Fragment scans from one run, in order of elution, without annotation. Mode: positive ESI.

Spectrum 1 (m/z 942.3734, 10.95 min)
dominant (above 60% of base peak): 510.342 | major (25-60%): 511.342 | minor (5-25%): 524.384, 523.376, 522.369, 512.351, 508.357, 465.025, 430.732, 383.295, 362.768, 337.728, 320.764, 226.858 | trace (below 5%): 940.496, 745.438, 634.744, 521.579, 506.359, 474.885, 469.722, 455.149, 431.736, 395.886, 374.676, 244.853, 186.829, 122.042

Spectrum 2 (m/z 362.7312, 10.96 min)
dominant (above 60% of base peak): 226.952, 158.964 | major (25-60%): 361.142 | minor (5-25%): 312.052, 305.133, 297.237, 297.090, 294.952, 227.948, 223.120, 212.076, 158.016, 92.980, 90.975

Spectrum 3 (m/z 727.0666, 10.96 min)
dominant (above 60% of base peak): 725.443, 686.433, 685.424, 456.839, 226.949, 158.965 | major (25-60%): 723.583, 723.490, 722.813, 661.580, 656.547, 628.779, 538.299, 535.357, 510.546, 456.880, 455.290, 446.286, 438.517, 323.128, 305.251, 294.940, 284.177, 283.266, 271.161, 266.070, 243.942, 174.946

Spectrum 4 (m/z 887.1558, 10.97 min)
dominant (above 60% of base peak): 455.313 | major (25-60%): 456.315, 226.952 | minor (5-25%): 783.543, 775.558, 719.846, 626.809, 595.913, 563.849, 494.568, 471.297, 457.320, 457.284, 455.495, 455.065, 454.498, 438.497, 362.978, 362.929, 352.898, 351.177, 265.964, 226.998 | trace (below 5%): 885.563, 716.571, 700.410, 454.298, 363.934

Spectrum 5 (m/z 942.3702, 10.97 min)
dominant (above 60% of base peak): 510.559 | major (25-60%): 511.560 | minor (5-25%): 849.760, 838.899, 792.588, 780.610, 702.866, 676.864, 615.016, 596.394, 532.901, 524.580, 523.591, 522.601, 512.557, 508.581, 507.734, 494.558, 363.957, 362.928, 333.190, 294.929, 292.967, 265.964, 254.284, 242.927, 226.950, 163.110

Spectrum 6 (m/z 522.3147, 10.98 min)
dominant (above 60% of base peak): 520.329, 519.140, 455.118 | major (25-60%): 520.347, 520.152, 465.321, 456.119, 270.205 | minor (5-25%): 520.591, 520.408, 519.247, 519.042, 485.577, 485.082, 480.784, 456.751, 453.075, 442.115, 441.060, 384.714, 378.220, 299.036, 284.167, 256.990, 254.184, 252.764, 184.811, 108.038

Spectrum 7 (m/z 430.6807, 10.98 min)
dominant (above 60% of base peak): 226.855 | major (25-60%): 148.961 | minor (5-25%): 429.133, 429.061, 428.986, 415.077, 398.027, 392.201, 364.946, 363.017, 362.771, 335.144, 328.984, 320.730, 312.171, 311.168, 307.056, 294.808, 266.997, 266.061, 265.841, 232.809, 228.870, 221.057, 166.964, 160.901, 158.895, 133.033

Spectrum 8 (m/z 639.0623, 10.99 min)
dominant (above 60% of base peak): 637.120, 636.153, 430.729, 354.777, 283.142, 226.856, 158.900 | major (25-60%): 637.201, 637.079, 636.334, 619.809, 604.028, 570.695, 529.585, 515.155, 506.359, 502.659, 469.716, 441.114, 437.095, 432.750, 391.024, 364.773, 315.069, 309.167, 285.148, 219.047, 210.027

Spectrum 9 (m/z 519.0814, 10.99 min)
dominant (above 60% of base peak): 517.150 | major (25-60%): 517.570, 516.122, 478.107, 477.106, 465.377, 455.121, 441.109, 409.087, 407.067, 385.015, 380.263, 320.732, 270.202, 265.046, 238.961, 189.008, 182.820 | minor (5-25%): 516.223, 503.306, 486.082, 453.741, 378.201, 333.046, 270.160, 265.853, 252.772, 216.835

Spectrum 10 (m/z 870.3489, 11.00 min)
dominant (above 60% of base peak): 455.117, 441.112, 438.315 | major (25-60%): 439.319 | minor (5-25%): 867.196, 807.436, 736.512, 651.600, 570.205, 566.640, 510.341, 456.121, 454.303, 443.109, 440.329, 438.535, 438.198, 433.843, 430.730, 423.921, 362.770, 286.972, 265.853, 239.130, 226.855, 173.952, 158.901, 153.036

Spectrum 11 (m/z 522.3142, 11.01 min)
dominant (above 60% of base peak): 518.923 | major (25-60%): 519.924, 454.931 | minor (5-25%): 520.807, 520.134, 520.097, 465.123, 464.126, 455.926, 270.085 | trace (below 5%): 520.737, 350.872, 268.074

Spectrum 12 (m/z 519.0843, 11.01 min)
dominant (above 60% of base peak): 516.937, 454.921 | major (25-60%): 517.011, 507.439, 441.928, 440.918, 410.670, 406.898, 348.890, 314.692, 294.862, 270.082, 270.058, 268.912, 253.928, 232.789, 226.760, 200.900, 181.904, 125.922 | minor (5-25%): 464.116, 408.902, 390.689, 328.917, 254.899, 252.014, 245.868, 129.877

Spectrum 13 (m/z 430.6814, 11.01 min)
dominant (above 60% of base peak): 226.760 | minor (5-25%): 428.955, 428.884, 311.044, 227.762, 158.830, 148.898, 141.065, 138.998, 132.977 | trace (below 5%): 427.886, 427.381, 414.904, 370.842, 312.867, 312.027, 210.931, 164.910, 160.833, 146.001, 141.046, 133.020

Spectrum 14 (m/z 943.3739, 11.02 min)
dominant (above 60% of base peak): 510.127 | major (25-60%): 511.126 | minor (5-25%): 925.955, 783.180, 634.347, 583.402, 566.410, 523.158, 522.157, 519.913, 512.134, 509.154, 508.152, 498.474, 495.135, 492.138, 490.985, 429.490, 226.762, 158.828, 122.977 | trace (below 5%): 581.793, 504.522, 494.143, 294.676, 286.743, 281.862, 134.886

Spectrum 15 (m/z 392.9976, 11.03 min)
dominant (above 60% of base peak): 226.856, 158.898 | major (25-60%): 391.315, 391.098, 391.046, 390.186, 390.022, 352.189, 351.021, 350.819, 324.961, 315.020, 265.847, 254.988, 246.872, 192.996, 188.896, 167.971, 166.959, 154.930, 149.968, 129.934 | minor (5-25%): 390.104

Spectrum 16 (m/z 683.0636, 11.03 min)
dominant (above 60% of base peak): 681.083, 520.157, 420.707, 362.767, 174.864 | major (25-60%): 681.200, 681.143, 679.351, 674.774, 647.536, 633.126, 614.094, 592.363, 547.887, 539.171, 498.683, 463.075, 443.190, 425.307, 398.889, 283.138, 265.857, 263.012, 256.850, 200.867, 185.033, 158.895, 122.047

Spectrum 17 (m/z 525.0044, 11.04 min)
dominant (above 60% of base peak): 523.376, 522.375 | minor (5-25%): 523.060, 456.122, 455.122, 320.723, 270.201 | trace (below 5%): 523.034, 521.156

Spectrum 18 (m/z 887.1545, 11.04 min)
dominant (above 60% of base peak): 455.119 | major (25-60%): 494.350, 456.124, 226.858 | minor (5-25%): 887.166, 821.485, 816.167, 815.186, 751.083, 534.156, 525.841, 495.358, 469.736, 469.135, 467.121, 457.126, 454.300, 447.409, 441.892, 430.734, 401.034, 362.773, 353.774, 320.739, 284.148, 217.005, 202.982, 158.898

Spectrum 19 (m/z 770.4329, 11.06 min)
dominant (above 60% of base peak): 226.856, 158.896 | major (25-60%): 767.222, 634.603, 498.692, 430.730 | minor (5-25%): 700.179, 566.652, 519.146, 500.695, 499.689, 494.364, 488.072, 441.113, 388.683, 388.083, 367.754, 362.771, 336.082, 335.087, 315.010, 310.937, 270.962, 222.065, 207.008, 198.183, 194.045, 147.972

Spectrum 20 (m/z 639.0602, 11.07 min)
dominant (above 60% of base peak): 283.203, 226.855, 122.045 | major (25-60%): 637.049, 636.024, 603.145, 590.119, 573.895, 570.073, 553.070, 469.008, 416.998, 373.081, 362.763, 329.093, 327.038, 301.015, 283.143, 274.993, 270.861, 257.026, 255.125, 232.881, 227.855, 180.974, 169.012, 158.900, 130.109

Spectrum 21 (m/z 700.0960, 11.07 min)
dominant (above 60% of base peak): 430.730, 226.857 | major (25-60%): 700.099, 641.192, 566.649, 362.771, 158.897 | minor (5-25%): 698.143, 697.350, 697.137, 696.348, 654.162, 640.180, 529.117, 528.103, 499.720, 498.694, 444.213, 431.738, 430.787, 416.026, 333.141, 320.012, 311.167, 274.028, 256.025, 230.061, 90.938

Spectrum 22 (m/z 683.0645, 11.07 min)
dominant (above 60% of base peak): 226.857 | major (25-60%): 681.210, 627.168, 519.143, 297.149, 287.023, 270.874, 158.904 | minor (5-25%): 681.273, 680.292, 620.231, 613.069, 599.247, 567.497, 564.382, 554.194, 520.381, 478.876, 428.951, 427.107, 357.034, 342.978, 311.812, 261.003, 246.054, 243.839, 227.857, 205.023

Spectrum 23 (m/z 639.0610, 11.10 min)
dominant (above 60% of base peak): 574.518 | major (25-60%): 637.513, 637.393, 637.348, 636.429, 620.665, 617.408, 569.310, 567.310, 553.299, 527.257, 504.936, 503.296, 430.915, 418.903, 414.277, 364.930, 362.929, 311.301, 304.988, 301.238, 283.261, 252.892, 249.186, 243.123, 162.044, 113.062 | minor (5-25%): 122.098

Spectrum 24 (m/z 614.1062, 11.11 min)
dominant (above 60% of base peak): 612.496, 611.413, 502.308, 158.963 | major (25-60%): 612.439, 612.340, 611.913, 556.436, 502.386, 463.871, 446.253, 429.283, 391.186, 356.065, 291.182, 251.264, 232.128, 230.926, 227.194, 211.150, 207.112, 186.188, 175.958, 158.928, 151.074, 147.118, 123.103, 120.986

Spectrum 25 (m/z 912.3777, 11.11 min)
dominant (above 60% of base peak): 494.564 | major (25-60%): 495.567 | minor (5-25%): 910.661, 909.668, 496.569, 362.928, 226.952 | trace (below 5%): 709.811, 494.450, 418.863, 270.317, 178.997, 158.963

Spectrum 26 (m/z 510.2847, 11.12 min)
dominant (above 60% of base peak): 510.286 | minor (5-25%): 508.307 | trace (below 5%): 508.179, 508.059, 507.527, 507.051, 493.292, 492.283, 469.078, 442.067, 441.058, 310.199, 286.156, 284.182, 283.164, 282.162, 259.143, 258.141, 254.146, 226.829

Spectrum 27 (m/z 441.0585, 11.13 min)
dominant (above 60% of base peak): 441.060, 438.268 | major (25-60%): 439.270 | minor (5-25%): 439.142, 439.103, 439.053, 439.003, 438.004, 370.964, 274.961 | trace (below 5%): 373.988, 371.959, 317.919, 289.033, 186.123, 166.927

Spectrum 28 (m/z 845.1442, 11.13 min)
dominant (above 60% of base peak): 845.140 | major (25-60%): 226.831 | minor (5-25%): 843.056, 842.662, 842.191, 810.101, 808.075, 786.267, 786.176, 785.158, 569.971, 568.972, 494.295, 442.056, 441.064, 431.709, 427.064, 426.039, 406.887, 401.744, 398.038, 390.087, 362.730, 358.981, 267.822, 265.828, 207.015, 200.841

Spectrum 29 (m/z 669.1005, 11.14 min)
dominant (above 60% of base peak): 669.104, 667.042 | major (25-60%): 283.109, 226.829 | minor (5-25%): 666.557, 666.245, 666.054, 665.079, 663.443, 625.095, 601.196, 588.198, 537.618, 484.082, 441.094, 430.678, 383.186, 362.730, 311.128, 308.961, 295.031, 284.116, 269.064, 265.819, 243.824, 184.799, 158.879, 128.883

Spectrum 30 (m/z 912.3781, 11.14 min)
dominant (above 60% of base peak): 494.299 | major (25-60%): 495.300 | minor (5-25%): 910.156, 673.531, 496.304, 430.686, 362.732, 326.706, 226.830, 216.810, 158.893 | trace (below 5%): 857.617, 707.201, 705.139, 634.547, 632.744, 583.978, 581.145, 511.289, 504.737, 480.250, 454.699, 440.676, 437.012, 387.690, 273.012, 208.929, 166.003

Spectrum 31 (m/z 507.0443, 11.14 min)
dominant (above 60% of base peak): 492.287, 436.999, 286.157, 282.162, 254.146 | major (25-60%): 505.249, 505.065, 504.997, 493.283, 270.167, 258.138, 256.161, 245.817 | minor (5-25%): 504.235, 504.067, 490.146, 451.545, 436.946, 401.846, 306.744, 268.159, 256.126, 242.989, 240.138, 221.014, 184.793, 178.024, 79.078

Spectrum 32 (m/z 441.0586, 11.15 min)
dominant (above 60% of base peak): 441.060, 438.266 | major (25-60%): 439.269 | minor (5-25%): 439.314, 438.003 | trace (below 5%): 439.016, 438.534, 419.004, 370.961

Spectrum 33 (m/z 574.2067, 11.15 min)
dominant (above 60% of base peak): 574.205 | minor (5-25%): 572.274, 572.226, 571.016, 366.987, 260.097 | trace (below 5%): 558.221, 534.951, 520.068, 441.068, 435.882, 420.015, 386.742, 364.996, 336.743, 304.994, 302.020, 290.954, 263.115, 250.918, 243.815, 242.788, 226.828, 214.951, 210.009, 172.022, 158.875, 140.128

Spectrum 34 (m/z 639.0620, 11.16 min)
dominant (above 60% of base peak): 639.059 | minor (5-25%): 637.026, 635.386, 609.528, 576.573, 574.203, 570.010, 558.227, 457.069, 439.007, 380.080, 364.743, 362.738, 310.092, 303.914, 283.115, 265.812, 261.980, 255.093, 243.827, 226.828, 108.021 | trace (below 5%): 452.969, 426.437, 421.170, 216.982, 200.841, 158.877

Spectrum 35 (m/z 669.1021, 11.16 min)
dominant (above 60% of base peak): 669.101 | major (25-60%): 667.040, 226.831 | minor (5-25%): 667.426, 665.202, 665.086, 634.537, 599.544, 537.619, 533.677, 462.847, 430.685, 379.727, 362.734, 311.161, 311.129, 310.116, 294.867, 294.771, 284.116, 283.111, 279.028, 252.737, 202.143, 200.844, 197.875, 158.882, 136.038

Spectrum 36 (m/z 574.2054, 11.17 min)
dominant (above 60% of base peak): 572.294, 520.124 | major (25-60%): 560.297, 475.092, 394.196, 363.021 | minor (5-25%): 570.070, 565.646, 540.278, 521.135, 515.663, 515.189, 504.268, 498.987, 497.499, 441.102, 438.042, 420.701, 362.773, 354.221, 291.149, 270.875, 256.989, 251.936, 218.834, 216.833, 150.069, 134.946

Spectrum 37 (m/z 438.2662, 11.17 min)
dominant (above 60% of base peak): 371.001, 242.180 | major (25-60%): 436.114, 436.049, 435.169, 435.111, 419.005, 396.266, 321.728, 317.028, 315.019, 307.081, 305.003, 300.829, 284.176, 267.187, 216.834, 214.162, 207.903, 186.140, 184.804, 173.008

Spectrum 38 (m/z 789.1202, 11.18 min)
dominant (above 60% of base peak): 786.252, 730.211, 729.218, 296.970, 278.967, 226.855 | major (25-60%): 787.261, 787.121, 786.166, 741.442, 719.541, 678.126, 674.171, 651.594, 617.135, 574.270, 498.685, 430.730, 317.035, 260.970, 250.988, 234.996, 207.009, 189.010, 158.894 | minor (5-25%): 787.077, 379.749, 242.824

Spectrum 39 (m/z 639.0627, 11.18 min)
dominant (above 60% of base peak): 574.276, 569.064, 226.850 | major (25-60%): 637.064, 636.586, 620.417, 611.925, 600.373, 598.245, 591.475, 575.270, 570.078, 549.609, 431.759, 420.701, 378.033, 365.789, 362.778, 326.127, 283.138, 281.119, 270.970, 256.132, 232.870, 229.860, 223.007, 158.898, 115.023

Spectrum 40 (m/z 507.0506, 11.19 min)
dominant (above 60% of base peak): 492.338, 282.194, 254.175 | major (25-60%): 493.331, 469.127, 441.105, 437.042, 352.239, 300.843 | minor (5-25%): 505.123, 505.050, 504.608, 481.048, 439.955, 437.958, 394.042, 370.994, 310.216, 296.210, 286.184, 258.170, 255.756, 243.012, 232.043, 212.142, 210.020, 172.002, 97.059

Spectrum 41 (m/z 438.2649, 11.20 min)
dominant (above 60% of base peak): 435.947, 435.898, 435.847, 434.980, 422.957, 417.911, 406.369, 396.877, 388.876, 374.881, 371.979, 371.841, 370.850, 353.098, 300.923, 270.090, 267.006, 261.891, 260.952, 250.779, 242.912, 242.075, 236.781, 226.754, 214.067, 213.951, 166.892

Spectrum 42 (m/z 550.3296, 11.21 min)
dominant (above 60% of base peak): 534.066, 264.044 | major (25-60%): 535.070, 496.856, 492.129, 480.850, 278.048 | minor (5-25%): 548.822, 548.105, 547.947, 517.079, 516.077, 508.103, 497.851, 493.133, 441.936, 333.055, 296.041, 282.082, 282.038, 270.044, 268.072, 265.045, 264.098, 254.068, 252.055, 226.758, 106.997

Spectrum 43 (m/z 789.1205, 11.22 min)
dominant (above 60% of base peak): 787.256, 786.240, 730.218, 729.215, 677.128, 296.970, 278.967, 226.857 | major (25-60%): 787.117, 733.162, 731.227, 678.127, 674.211, 674.171, 618.137, 617.142, 515.675, 514.663, 505.062, 420.715, 379.752, 305.060, 279.974, 260.967, 253.962, 207.016, 175.897, 158.897

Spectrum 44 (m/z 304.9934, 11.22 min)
dominant (above 60% of base peak): 302.972 | major (25-60%): 303.010, 286.898, 265.033, 264.949, 252.923, 182.890, 91.013

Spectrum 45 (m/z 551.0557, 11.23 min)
dominant (above 60% of base peak): 534.295, 264.157 | major (25-60%): 492.337, 278.166 | minor (5-25%): 549.346, 548.342, 535.294, 517.300, 516.296, 497.062, 494.349, 493.344, 492.203, 481.060, 475.983, 425.038, 298.218, 298.176, 296.164, 282.182, 282.155, 279.169, 268.180, 266.169, 265.160, 253.163, 122.051, 109.056

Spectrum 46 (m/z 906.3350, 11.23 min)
dominant (above 60% of base peak): 226.855 | major (25-60%): 903.173, 634.602 | minor (5-25%): 904.173, 902.219, 790.182, 770.532, 668.164, 566.642, 538.598, 511.346, 510.346, 504.051, 498.690, 494.355, 492.671, 469.134, 455.120, 430.726, 379.751, 368.199, 362.769, 294.815, 275.051, 233.003, 226.971, 200.867, 158.895

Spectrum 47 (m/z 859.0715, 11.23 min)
dominant (above 60% of base peak): 857.194 | major (25-60%): 789.209, 746.120, 745.119, 494.355, 441.113, 439.325, 226.857 | minor (5-25%): 856.345, 855.224, 758.290, 708.191, 676.124, 551.286, 495.361, 482.041, 455.112, 438.315, 437.024, 376.091, 375.086, 362.775, 352.110, 252.768, 250.068, 244.968, 243.841, 172.044

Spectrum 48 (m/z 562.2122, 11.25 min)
dominant (above 60% of base peak): 560.357, 559.310, 430.914, 362.924, 294.942, 226.954, 158.964 | major (25-60%): 560.588, 560.473, 558.560, 548.521, 547.522, 530.474, 528.844, 513.465, 501.383, 497.274, 495.868, 482.548, 457.124, 347.940, 265.964, 264.273, 260.124, 237.116, 151.035, 139.114, 130.159

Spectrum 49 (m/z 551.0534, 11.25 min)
dominant (above 60% of base peak): 534.521, 264.269 | major (25-60%): 535.525, 492.551, 278.284 | minor (5-25%): 549.342, 548.350, 536.527, 518.531, 517.507, 516.506, 493.556, 481.261, 468.767, 395.251, 339.216, 296.293, 292.305, 282.279, 279.289, 265.268, 256.258, 252.268, 250.253, 240.276, 226.950, 194.189, 131.994

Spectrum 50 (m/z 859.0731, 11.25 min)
dominant (above 60% of base peak): 857.561, 745.443, 441.292 | major (25-60%): 746.445, 495.566, 427.288, 226.953 | minor (5-25%): 790.555, 789.542, 758.594, 547.417, 443.296, 442.360, 442.299, 439.508, 438.538, 438.498, 430.915, 376.245, 315.186, 312.053, 311.922, 243.943, 242.937, 164.925, 162.945, 158.878, 107.974

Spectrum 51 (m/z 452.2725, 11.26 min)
dominant (above 60% of base peak): 450.298, 385.175, 315.101 | major (25-60%): 449.286, 449.190, 436.482, 412.412, 393.224, 386.265, 381.300, 371.153, 369.224, 347.191, 265.065, 205.192, 181.962, 178.992, 149.128, 97.101

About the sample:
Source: Cyanobacteria
Acquired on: maXis
Preparation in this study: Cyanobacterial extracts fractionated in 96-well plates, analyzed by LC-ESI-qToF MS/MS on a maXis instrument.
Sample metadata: method: LC-ESI-qToF MS/MS, maXis
Title: Cyanobacteria
